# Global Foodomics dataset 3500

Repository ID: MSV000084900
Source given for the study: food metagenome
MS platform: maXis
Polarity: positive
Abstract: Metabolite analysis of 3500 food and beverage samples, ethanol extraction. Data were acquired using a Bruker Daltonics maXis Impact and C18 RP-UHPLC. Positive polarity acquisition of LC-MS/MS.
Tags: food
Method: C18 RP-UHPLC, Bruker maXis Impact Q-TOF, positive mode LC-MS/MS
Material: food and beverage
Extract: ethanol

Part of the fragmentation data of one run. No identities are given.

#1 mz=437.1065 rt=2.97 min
[93.059, 4]
[108.042, 9]
[124.086, 24]
[156.009, 26]
[180.042, 6]
[186.032, 11]
[198.055, 4]
[204.041, 31]
[279.089, 54]
[280.089, 7]
[298.065, 9]
[307.069, 6]
[317.036, 15]
[335.046, 29]
[336.052, 6]
[353.056, 34]
[354.068, 6]
[371.068, 100]
[372.073, 15]
[373.060, 7]
[392.151, 5]

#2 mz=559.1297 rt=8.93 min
[223.064, 6]
[225.051, 9]
[227.036, 6]
[267.999, 3]
[283.045, 3]
[285.008, 4]
[286.009, 3]
[287.003, 4]
[299.060, 6]
[300.058, 6]
[301.058, 9]
[355.073, 3]
[356.068, 8]
[357.066, 16]
[358.067, 10]
[373.100, 3]
[559.131, 100]

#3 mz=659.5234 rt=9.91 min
[155.141, 4]
[355.281, 5]
[356.286, 4]
[377.266, 9]
[411.344, 4]
[459.346, 4]
[465.395, 6]
[487.375, 6]
[493.424, 4]
[494.428, 4]
[521.468, 3]
[659.524, 100]

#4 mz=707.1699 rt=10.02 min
[86.097, 2]
[124.999, 2]
[184.072, 100]
[185.075, 7]
[223.063, 3]
[225.055, 2]
[281.049, 3]
[299.057, 3]
[355.070, 5]
[356.069, 3]
[357.068, 6]
[359.028, 3]
[361.029, 3]
[431.086, 3]
[704.582, 2]
[707.170, 33]

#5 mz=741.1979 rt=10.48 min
[147.064, 11]
[149.043, 19]
[167.055, 27]
[184.073, 100]
[221.083, 8]
[225.041, 25]
[239.093, 20]
[240.093, 7]
[281.048, 11]
[285.004, 12]
[299.060, 82]
[300.061, 22]
[301.056, 11]
[306.275, 12]
[341.018, 17]
[344.974, 10]
[355.068, 13]
[355.284, 7]
[356.073, 6]
[359.028, 47]
[360.027, 14]
[415.035, 29]
[417.033, 7]
[429.091, 8]
[439.378, 7]
[601.519, 20]
[605.551, 11]
[685.531, 10]

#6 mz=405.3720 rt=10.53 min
[111.042, 22]
[405.372, 100]

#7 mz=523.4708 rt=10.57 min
[211.203, 34]
[239.239, 29]
[523.474, 100]

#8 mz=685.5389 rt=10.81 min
[381.301, 8]
[383.318, 3]
[384.316, 2]
[403.283, 5]
[407.309, 3]
[409.329, 6]
[431.313, 5]
[547.475, 2]
[561.491, 3]
[573.483, 2]
[575.504, 9]
[576.504, 4]
[597.484, 5]
[685.539, 100]

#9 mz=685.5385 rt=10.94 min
[163.148, 1]
[303.225, 1]
[383.314, 7]
[384.317, 2]
[405.299, 6]
[406.303, 1]
[407.314, 7]
[408.317, 2]
[409.333, 1]
[429.300, 5]
[430.298, 1]
[575.506, 8]
[576.505, 2]
[597.485, 4]
[598.497, 2]
[685.539, 100]

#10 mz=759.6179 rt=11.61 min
[184.072, 21]
[321.239, 13]
[439.375, 5]
[531.403, 5]
[587.470, 5]
[673.526, 4]
[699.554, 10]
[757.596, 6]
[759.615, 100]

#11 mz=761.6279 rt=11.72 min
[101.070, 5]
[184.073, 16]
[321.232, 4]
[323.262, 5]
[439.376, 4]
[465.393, 5]
[673.543, 11]
[674.540, 5]
[700.557, 6]
[758.604, 9]
[759.611, 46]
[761.625, 100]

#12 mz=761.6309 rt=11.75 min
[101.070, 42]
[184.072, 22]
[321.241, 12]
[439.379, 5]
[476.346, 4]
[505.375, 6]
[587.465, 4]
[589.479, 4]
[673.536, 8]
[674.541, 6]
[699.535, 6]
[700.561, 5]
[701.547, 5]
[758.601, 16]
[759.617, 62]
[761.630, 100]

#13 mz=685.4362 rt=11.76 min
[685.437, 100]

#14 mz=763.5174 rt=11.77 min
[59.061, 2]
[101.070, 100]
[102.074, 4]
[184.072, 6]
[321.239, 3]
[465.394, 4]
[699.555, 6]
[700.560, 5]
[759.612, 3]
[760.610, 10]
[761.629, 36]

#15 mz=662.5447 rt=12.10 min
[155.143, 9]
[383.317, 17]
[384.321, 7]
[405.297, 14]
[411.349, 20]
[412.347, 7]
[433.328, 9]
[439.376, 15]
[461.362, 15]
[462.359, 7]
[467.408, 16]
[468.422, 6]
[489.394, 14]
[490.395, 7]
[495.260, 5]
[495.440, 8]
[517.415, 6]
[662.540, 100]

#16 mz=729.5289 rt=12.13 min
[155.140, 5]
[181.082, 4]
[383.310, 5]
[405.294, 4]
[439.374, 6]
[467.402, 6]
[661.538, 100]
[662.541, 54]
[663.548, 7]
[685.436, 38]
[686.439, 28]
[687.443, 7]

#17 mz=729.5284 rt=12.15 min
[383.315, 7]
[411.344, 6]
[467.409, 4]
[661.542, 100]
[662.541, 31]
[663.539, 12]
[685.440, 21]
[686.438, 21]
[687.441, 3]

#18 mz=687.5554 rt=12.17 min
[155.141, 2]
[383.318, 12]
[384.315, 4]
[405.297, 7]
[437.357, 3]
[439.382, 3]
[465.392, 3]
[487.372, 4]
[493.432, 8]
[494.429, 2]
[515.412, 3]
[521.453, 4]
[572.468, 3]
[685.438, 39]
[687.556, 100]

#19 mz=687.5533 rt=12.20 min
[109.097, 2]
[265.254, 3]
[383.319, 12]
[384.321, 4]
[405.293, 6]
[411.346, 2]
[437.366, 2]
[459.343, 2]
[465.390, 3]
[493.422, 3]
[494.420, 2]
[515.408, 4]
[522.470, 3]
[549.492, 2]
[685.439, 26]
[687.556, 100]

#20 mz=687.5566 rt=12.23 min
[109.100, 1]
[127.109, 2]
[155.142, 1]
[265.252, 1]
[383.315, 9]
[384.317, 3]
[405.299, 4]
[406.302, 2]
[409.332, 2]
[411.345, 5]
[431.316, 2]
[433.329, 2]
[437.369, 2]
[459.343, 2]
[460.348, 2]
[465.398, 2]
[487.374, 3]
[488.375, 1]
[493.426, 4]
[494.421, 2]
[515.402, 3]
[521.461, 2]
[543.443, 2]
[549.491, 3]
[571.473, 2]
[685.440, 16]
[687.556, 100]

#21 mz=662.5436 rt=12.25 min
[95.084, 4]
[99.080, 4]
[211.204, 6]
[311.292, 3]
[355.288, 3]
[383.315, 19]
[384.318, 4]
[405.300, 14]
[406.306, 3]
[411.349, 10]
[412.350, 8]
[433.331, 13]
[434.338, 3]
[439.377, 3]
[461.361, 5]
[523.473, 23]
[524.473, 5]
[545.457, 7]
[546.465, 4]
[662.543, 100]

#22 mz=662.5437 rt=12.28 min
[95.087, 4]
[99.079, 5]
[239.237, 7]
[355.288, 4]
[383.314, 24]
[384.317, 10]
[405.300, 16]
[406.300, 4]
[411.346, 20]
[412.351, 4]
[433.332, 10]
[434.329, 6]
[523.473, 31]
[524.478, 7]
[545.454, 11]
[546.458, 4]
[662.542, 100]

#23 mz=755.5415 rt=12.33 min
[184.074, 7]
[383.312, 6]
[549.493, 8]
[687.553, 100]
[688.556, 56]
[689.566, 13]

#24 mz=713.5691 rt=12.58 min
[409.334, 15]
[410.339, 5]
[431.315, 7]
[432.316, 5]
[603.535, 5]
[625.523, 8]
[711.426, 4]
[713.571, 100]

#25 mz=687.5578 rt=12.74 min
[383.317, 14]
[405.299, 14]
[578.543, 5]
[599.505, 8]
[685.436, 46]
[687.556, 100]
